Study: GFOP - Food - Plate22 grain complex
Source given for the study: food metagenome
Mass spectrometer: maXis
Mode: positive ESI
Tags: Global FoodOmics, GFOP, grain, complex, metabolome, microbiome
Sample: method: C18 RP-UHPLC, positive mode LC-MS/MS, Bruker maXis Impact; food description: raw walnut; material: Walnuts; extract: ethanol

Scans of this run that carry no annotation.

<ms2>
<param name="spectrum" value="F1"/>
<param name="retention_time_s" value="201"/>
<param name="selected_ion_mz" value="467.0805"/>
<mz>139.0016 153.0182 154.0220 287.0190 302.0045 303.0133 304.0154 407.0044 434.9981 453.0096</mz>
<intensity>128 652 75 110 88 999 132 202 166 290</intensity>
</ms2>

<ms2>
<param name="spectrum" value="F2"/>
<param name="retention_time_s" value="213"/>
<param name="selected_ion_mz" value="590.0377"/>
<mz>259.0223 275.0182 277.0342 278.0393 303.0129 482.9860 500.9972 519.0116 526.9896 544.9874</mz>
<intensity>183 153 999 153 367 211 266 246 140 138</intensity>
</ms2>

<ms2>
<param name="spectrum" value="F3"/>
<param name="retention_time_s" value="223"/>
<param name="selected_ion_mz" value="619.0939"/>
<mz>153.0184 154.0224 393.9714 413.9780 415.9749 455.9882 475.9947 477.9895 540.0060 558.0154</mz>
<intensity>999 69 133 80 99 134 158 266 692 263</intensity>
</ms2>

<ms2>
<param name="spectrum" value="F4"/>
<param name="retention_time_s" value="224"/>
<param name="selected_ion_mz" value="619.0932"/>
<mz>153.0181 154.0213 393.9695 413.9762 415.9715 455.9879 475.9941 477.9902 540.0063 558.0165</mz>
<intensity>999 80 47 33 38 47 57 89 260 88</intensity>
</ms2>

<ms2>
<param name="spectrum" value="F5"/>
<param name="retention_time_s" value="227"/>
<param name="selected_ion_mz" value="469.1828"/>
<mz>109.0293 153.0180 175.0856 191.0815 192.0847 289.1175 303.0154 307.1292 308.1302 325.1388</mz>
<intensity>126 362 141 999 105 144 141 604 144 613</intensity>
</ms2>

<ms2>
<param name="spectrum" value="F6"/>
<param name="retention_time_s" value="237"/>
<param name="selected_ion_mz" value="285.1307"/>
<mz>97.0277 125.0207 143.0355 153.0176 154.0223 165.0193 285.1294</mz>
<intensity>325 32 72 999 86 34 788</intensity>
</ms2>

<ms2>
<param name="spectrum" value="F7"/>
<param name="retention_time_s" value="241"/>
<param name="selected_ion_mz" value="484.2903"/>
<mz>130.0861 135.1179 139.0016 153.0204 274.1292 287.0173 407.0026 434.9996 453.0078 484.2919</mz>
<intensity>288 107 108 105 325 122 117 140 657 999</intensity>
</ms2>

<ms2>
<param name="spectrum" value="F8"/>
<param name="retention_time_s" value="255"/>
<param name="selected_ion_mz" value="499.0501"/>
<mz>139.0031 185.0094 191.0345 287.0187 302.0047 407.0020 434.9958 453.0092 454.0134 499.0500</mz>
<intensity>164 253 162 244 208 310 267 999 363 160</intensity>
</ms2>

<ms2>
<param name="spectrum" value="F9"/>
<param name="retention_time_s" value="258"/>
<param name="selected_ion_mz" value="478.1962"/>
<mz>135.1158 193.1582 211.1688 233.1500 377.1953 395.2038 411.1698 429.1808 437.2146 438.2173</mz>
<intensity>134 119 103 120 85 501 188 290 999 172</intensity>
</ms2>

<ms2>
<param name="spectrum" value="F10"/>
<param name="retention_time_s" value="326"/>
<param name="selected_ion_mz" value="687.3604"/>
<mz>145.0481 163.0387 164.0420 181.0498 217.1944 235.2057 253.2173 327.2534 328.2559 489.2865</mz>
<intensity>54 999 91 199 111 196 96 989 285 64</intensity>
</ms2>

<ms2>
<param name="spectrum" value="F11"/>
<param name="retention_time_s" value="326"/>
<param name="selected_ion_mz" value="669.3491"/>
<mz>145.0493 163.0388 164.0408 181.0498 182.0513 217.1929 309.2431 327.2527 328.2580 622.0291</mz>
<intensity>53 999 103 310 73 59 59 431 81 294</intensity>
</ms2>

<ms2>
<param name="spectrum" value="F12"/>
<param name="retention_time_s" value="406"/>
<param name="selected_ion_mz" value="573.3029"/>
<mz>95.0869 98.9846 155.0087 173.0218 239.2373 261.0351 313.2729 314.2769 315.2762 335.0731</mz>
<intensity>29 34 153 47 34 16 999 243 24 39</intensity>
</ms2>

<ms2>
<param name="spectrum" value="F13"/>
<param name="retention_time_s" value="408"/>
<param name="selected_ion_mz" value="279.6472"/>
<mz>104.1070 112.9906 124.9982 136.9314 154.9419 172.9504 180.9547 184.0732 198.9690 216.9787</mz>
<intensity>604 387 269 243 273 186 227 999 279 290</intensity>
</ms2>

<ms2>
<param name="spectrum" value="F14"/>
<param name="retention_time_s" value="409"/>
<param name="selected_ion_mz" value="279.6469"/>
<mz>104.1065 112.9911 124.9986 131.0013 154.9413 162.9462 180.9568 184.0740 190.9643 216.9769</mz>
<intensity>571 351 285 232 247 234 506 999 304 597</intensity>
</ms2>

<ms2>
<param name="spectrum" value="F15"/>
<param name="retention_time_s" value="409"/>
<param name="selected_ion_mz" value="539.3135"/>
<mz>86.0965 104.1067 146.9817 337.2107 337.2724 473.1912 483.2487 484.2522 485.2526 502.3357</mz>
<intensity>45 373 190 58 164 75 999 187 40 72</intensity>
</ms2>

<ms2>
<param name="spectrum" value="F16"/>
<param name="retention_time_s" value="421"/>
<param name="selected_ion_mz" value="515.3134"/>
<mz>86.0965 104.1075 146.9811 184.0743 313.2186 313.2734 314.2752 459.2479 460.2543 478.3351</mz>
<intensity>44 367 168 67 32 187 31 999 176 51</intensity>
</ms2>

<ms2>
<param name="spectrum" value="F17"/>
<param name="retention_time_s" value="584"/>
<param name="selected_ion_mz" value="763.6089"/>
<mz>184.0740 185.0783 186.0831 393.2987 394.3015 395.3069 457.2356 577.5153 760.5851 761.5907</mz>
<intensity>999 86 17 594 186 18 76 19 82 40</intensity>
</ms2>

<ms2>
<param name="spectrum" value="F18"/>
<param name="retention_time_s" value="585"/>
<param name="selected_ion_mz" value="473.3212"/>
<mz>173.0370 249.0681 250.0713 305.1315 306.1354 361.1937 362.1969 363.2027 417.2564 418.2628</mz>
<intensity>26 264 30 591 89 999 207 24 221 53</intensity>
</ms2>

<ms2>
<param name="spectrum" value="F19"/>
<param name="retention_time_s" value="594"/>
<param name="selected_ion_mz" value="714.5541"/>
<mz>250.2527 262.2539 263.2569 280.2651 516.4789 517.4830 518.4951 534.4911 535.4924 696.5447</mz>
<intensity>109 999 219 143 199 102 54 174 68 63</intensity>
</ms2>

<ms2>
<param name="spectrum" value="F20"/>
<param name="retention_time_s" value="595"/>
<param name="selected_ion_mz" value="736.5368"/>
<mz>184.0732 306.2085 306.2803 307.2810 337.2686 482.3156 601.5257 736.5378</mz>
<intensity>65 11 353 39 16 11 22 999</intensity>
</ms2>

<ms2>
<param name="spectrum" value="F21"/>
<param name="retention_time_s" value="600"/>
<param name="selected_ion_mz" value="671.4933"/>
<mz>313.2726 335.2222 391.2485 575.5028 577.5203 581.3857 582.3928 583.4034 669.4768 671.4885</mz>
<intensity>80 176 84 76 85 234 80 77 143 999</intensity>
</ms2>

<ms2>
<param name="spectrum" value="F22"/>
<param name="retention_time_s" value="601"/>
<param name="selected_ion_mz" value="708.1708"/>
<mz>223.0652 299.0647 301.0609 355.0701 356.0714 357.0642 358.0746 360.0264 361.0259 708.1693</mz>
<intensity>82 96 63 70 60 52 136 46 88 999</intensity>
</ms2>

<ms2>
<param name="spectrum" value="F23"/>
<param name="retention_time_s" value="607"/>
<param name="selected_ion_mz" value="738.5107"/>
<mz>121.1012 263.2379 306.2809 307.2850 335.2623 337.2768 597.4913 598.4951 599.4962 601.5238</mz>
<intensity>31 60 271 49 29 49 999 401 78 34</intensity>
</ms2>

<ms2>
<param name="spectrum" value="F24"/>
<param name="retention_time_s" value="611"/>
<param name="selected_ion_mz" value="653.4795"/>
<mz>317.2115 318.2126 337.2738 373.2345 485.3618 651.4604 653.4794</mz>
<intensity>112 34 36 78 23 310 999</intensity>
</ms2>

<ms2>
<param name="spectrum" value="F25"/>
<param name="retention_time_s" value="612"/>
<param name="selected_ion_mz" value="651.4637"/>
<mz>317.2094 318.2130 335.2606 337.2751 373.2352 374.2406 611.4735 651.4630</mz>
<intensity>85 26 21 13 76 13 13 999</intensity>
</ms2>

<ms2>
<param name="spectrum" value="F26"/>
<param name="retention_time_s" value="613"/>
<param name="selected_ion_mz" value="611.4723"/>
<mz>93.0704 121.1004 145.1015 149.1330 159.1176 161.1334 205.1599 259.2056 277.2178 611.4686</mz>
<intensity>97 142 103 122 106 114 136 155 141 999</intensity>
</ms2>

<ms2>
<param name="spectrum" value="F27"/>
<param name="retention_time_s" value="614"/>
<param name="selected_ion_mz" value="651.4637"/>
<mz>133.1006 317.1767 317.2118 318.2105 335.2627 336.2625 337.2752 373.2371 374.2434 651.4639</mz>
<intensity>11 18 147 42 46 23 13 90 20 999</intensity>
</ms2>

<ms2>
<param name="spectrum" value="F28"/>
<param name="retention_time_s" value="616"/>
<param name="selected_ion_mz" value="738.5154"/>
<mz>135.1081 304.2680 306.2801 307.2852 337.2777 474.3783 597.4936 598.4956 599.4947 601.5296</mz>
<intensity>45 58 999 119 43 56 574 361 52 51</intensity>
</ms2>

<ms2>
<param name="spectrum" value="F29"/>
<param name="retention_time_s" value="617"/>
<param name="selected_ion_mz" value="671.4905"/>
<mz>247.1350 335.2238 337.2745 418.2722 431.2804 583.3995 584.4033 653.4783 654.4815 671.4937</mz>
<intensity>61 89 70 75 70 999 441 161 93 265</intensity>
</ms2>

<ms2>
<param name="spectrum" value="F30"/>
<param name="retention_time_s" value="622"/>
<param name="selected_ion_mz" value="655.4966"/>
<mz>319.2247 320.2295 335.2577 337.2728 375.2504 376.2585 653.4728 655.4954</mz>
<intensity>52 8 9 21 16 15 19 999</intensity>
</ms2>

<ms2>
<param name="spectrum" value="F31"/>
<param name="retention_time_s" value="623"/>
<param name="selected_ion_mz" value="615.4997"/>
<mz>147.1174 161.1322 187.1492 261.2206 523.4553 524.4574 541.4716 597.4934 598.4980 615.5037</mz>
<intensity>43 36 30 31 42 33 33 78 32 999</intensity>
</ms2>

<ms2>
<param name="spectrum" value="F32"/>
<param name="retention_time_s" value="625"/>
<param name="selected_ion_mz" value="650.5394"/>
<mz>135.1177 147.1196 149.1347 261.2233 319.2281 335.2588 337.2754 375.2506 597.4955 615.4948</mz>
<intensity>106 100 148 286 241 408 999 178 101 101</intensity>
</ms2>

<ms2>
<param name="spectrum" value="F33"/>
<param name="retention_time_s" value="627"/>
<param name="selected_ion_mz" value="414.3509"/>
<mz>150.0692 151.0759 152.0806 153.0551 165.0936 177.0931 191.1080 192.1179 205.1212 414.3536</mz>
<intensity>104 999 172 70 84 117 160 59 101 102</intensity>
</ms2>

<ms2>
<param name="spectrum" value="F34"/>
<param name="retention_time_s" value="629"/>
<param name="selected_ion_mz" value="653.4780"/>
<mz>317.2123 318.2171 319.2296 335.2534 337.2806 373.2373 375.2517 653.4809</mz>
<intensity>52 12 15 13 21 33 19 999</intensity>
</ms2>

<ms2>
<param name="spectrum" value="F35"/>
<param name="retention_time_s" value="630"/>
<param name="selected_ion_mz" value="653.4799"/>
<mz>259.2109 317.2103 318.2129 337.2753 338.2822 373.2386 374.2371 613.4918 653.4796</mz>
<intensity>6 72 18 17 6 32 9 13 999</intensity>
</ms2>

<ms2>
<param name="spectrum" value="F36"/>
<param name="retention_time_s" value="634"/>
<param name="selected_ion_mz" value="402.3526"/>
<mz>129.0172 136.0527 137.0600 138.0670 150.0676 163.0758 177.0923 178.0957 185.0837 402.3520</mz>
<intensity>72 348 999 495 223 173 861 122 65 617</intensity>
</ms2>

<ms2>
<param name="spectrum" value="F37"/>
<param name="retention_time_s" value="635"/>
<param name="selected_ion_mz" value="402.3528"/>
<mz>129.0216 136.0527 137.0606 138.0676 150.0670 151.0771 163.0768 177.0924 178.0940 402.3531</mz>
<intensity>55 316 999 415 124 55 64 647 82 385</intensity>
</ms2>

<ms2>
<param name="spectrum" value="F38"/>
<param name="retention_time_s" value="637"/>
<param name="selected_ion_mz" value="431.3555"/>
<mz>137.0605 149.0967 151.0760 165.0549 165.0924 167.0713 189.0910 193.0871 207.1039 431.3555</mz>
<intensity>163 123 396 276 390 999 110 150 171 144</intensity>
</ms2>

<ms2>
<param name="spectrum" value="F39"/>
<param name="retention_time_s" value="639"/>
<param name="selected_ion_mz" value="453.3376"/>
<mz>187.0377 188.0415 205.0482 453.3380</mz>
<intensity>999 121 44 130</intensity>
</ms2>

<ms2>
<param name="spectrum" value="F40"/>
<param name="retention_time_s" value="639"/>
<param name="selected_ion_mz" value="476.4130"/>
<mz>151.0765 165.0546 165.0923 167.0715 193.0878 207.1029 217.1247 235.1337 431.3541 432.3604</mz>
<intensity>310 186 137 999 265 298 132 119 813 355</intensity>
</ms2>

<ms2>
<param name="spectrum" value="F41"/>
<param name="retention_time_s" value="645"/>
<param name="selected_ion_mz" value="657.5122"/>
<mz>319.2283 320.2215 339.2949 375.2499 376.2595 655.4893 657.5125</mz>
<intensity>51 21 22 37 17 126 999</intensity>
</ms2>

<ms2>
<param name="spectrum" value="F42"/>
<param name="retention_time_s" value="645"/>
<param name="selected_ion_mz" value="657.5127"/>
<mz>319.2269 320.2327 339.2931 375.2538 655.4945 657.5115</mz>
<intensity>95 26 80 60 308 999</intensity>
</ms2>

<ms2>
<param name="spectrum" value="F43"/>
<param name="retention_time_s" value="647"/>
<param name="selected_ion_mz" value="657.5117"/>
<mz>319.2284 320.2330 375.2564 655.4973 657.5115</mz>
<intensity>154 39 70 999 721</intensity>
</ms2>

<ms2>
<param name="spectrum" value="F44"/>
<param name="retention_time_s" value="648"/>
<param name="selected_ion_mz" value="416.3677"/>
<mz>123.0810 150.0685 151.0763 152.0813 164.0853 177.0928 191.1076 192.1110 205.1239 416.3686</mz>
<intensity>55 166 999 144 19 53 174 29 25 201</intensity>
</ms2>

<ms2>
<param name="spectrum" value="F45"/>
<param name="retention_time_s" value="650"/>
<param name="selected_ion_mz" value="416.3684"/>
<mz>122.0732 123.0812 150.0689 151.0764 152.0816 164.0842 177.0925 191.1084 205.1255 416.3684</mz>
<intensity>23 40 177 999 133 29 60 161 19 204</intensity>
</ms2>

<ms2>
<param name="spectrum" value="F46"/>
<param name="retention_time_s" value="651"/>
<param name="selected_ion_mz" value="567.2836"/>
<mz>172.0488 282.2804 310.3120 311.3151 438.3516 439.3561 440.3600</mz>
<intensity>49 74 174 56 999 299 48</intensity>
</ms2>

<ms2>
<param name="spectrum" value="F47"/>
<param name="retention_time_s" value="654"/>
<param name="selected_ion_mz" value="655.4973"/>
<mz>317.2114 318.2168 319.2207 339.2917 340.2960 341.2964 373.2382 374.2414 655.4974</mz>
<intensity>154 33 12 65 16 14 119 45 999</intensity>
</ms2>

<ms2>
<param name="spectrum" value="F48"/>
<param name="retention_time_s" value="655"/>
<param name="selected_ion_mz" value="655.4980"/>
<mz>317.2146 339.2900 373.2415 655.4949</mz>
<intensity>190 46 135 999</intensity>
</ms2>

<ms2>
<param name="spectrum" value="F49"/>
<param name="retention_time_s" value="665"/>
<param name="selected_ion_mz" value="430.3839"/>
<mz>149.0977 163.1157 165.0928 166.0969 177.0927 191.1094 205.1215 233.1573 247.1745 430.3877</mz>
<intensity>127 174 999 136 190 257 253 195 119 177</intensity>
</ms2>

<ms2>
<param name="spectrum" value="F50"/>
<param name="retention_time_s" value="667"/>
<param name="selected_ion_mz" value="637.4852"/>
<mz>637.3919 637.4889</mz>
<intensity>31 999</intensity>
</ms2>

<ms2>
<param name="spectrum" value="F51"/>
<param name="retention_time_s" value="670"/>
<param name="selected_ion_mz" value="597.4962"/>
<mz>93.0715 95.0856 109.1031 121.1026 133.0995 135.1162 161.1348 263.2401 541.4661 597.4946</mz>
<intensity>85 169 144 127 102 189 82 92 87 999</intensity>
</ms2>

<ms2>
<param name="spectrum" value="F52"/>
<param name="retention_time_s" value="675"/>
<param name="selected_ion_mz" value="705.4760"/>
<mz>337.2706 637.4929 638.4915 639.4932</mz>
<intensity>57 999 481 106</intensity>
</ms2>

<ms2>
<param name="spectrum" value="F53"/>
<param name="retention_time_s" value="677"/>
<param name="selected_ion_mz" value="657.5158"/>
<mz>317.2130 373.2379 657.5141</mz>
<intensity>87 44 999</intensity>
</ms2>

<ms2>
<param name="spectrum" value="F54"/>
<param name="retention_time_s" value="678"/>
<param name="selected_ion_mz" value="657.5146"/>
<mz>317.2146 318.2084 341.3083 342.3159 373.2418 374.2394 657.5156</mz>
<intensity>140 20 41 20 95 35 999</intensity>
</ms2>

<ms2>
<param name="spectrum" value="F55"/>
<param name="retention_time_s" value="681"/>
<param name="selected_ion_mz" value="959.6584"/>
<mz>475.2939 591.3793 625.4776 707.4731 765.5052 789.5784 915.6440 916.6334 957.1852 959.6553</mz>
<intensity>77 55 53 51 55 67 57 51 70 999</intensity>
</ms2>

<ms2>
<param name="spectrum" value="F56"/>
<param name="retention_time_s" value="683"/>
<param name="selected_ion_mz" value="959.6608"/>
<mz>87.0450 200.1222 790.5658 861.6366 862.6438 875.6097 915.6366 957.1707 957.6587 959.6553</mz>
<intensity>35 39 29 32 34 55 31 34 109 999</intensity>
</ms2>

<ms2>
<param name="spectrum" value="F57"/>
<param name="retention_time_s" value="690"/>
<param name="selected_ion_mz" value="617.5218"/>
<mz>393.9772 415.9757 455.9926 475.9997 477.9952 540.0121 558.0231 599.5134 614.4932 617.5220</mz>
<intensity>211 150 132 203 386 868 284 333 211 999</intensity>
</ms2>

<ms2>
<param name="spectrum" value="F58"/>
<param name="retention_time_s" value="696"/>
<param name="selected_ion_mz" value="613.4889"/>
<mz>147.1200 335.2657 337.2772 599.5157 613.4868</mz>
<intensity>45 93 76 111 999</intensity>
</ms2>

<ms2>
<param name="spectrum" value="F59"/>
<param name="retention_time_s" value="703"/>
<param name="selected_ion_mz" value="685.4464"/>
<mz>80.9499 496.2783 533.3380 671.1314 685.4451</mz>
<intensity>9 9 9 11 999</intensity>
</ms2>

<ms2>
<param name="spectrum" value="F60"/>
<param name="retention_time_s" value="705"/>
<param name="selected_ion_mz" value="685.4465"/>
<mz>685.4454</mz>
<intensity>999</intensity>
</ms2>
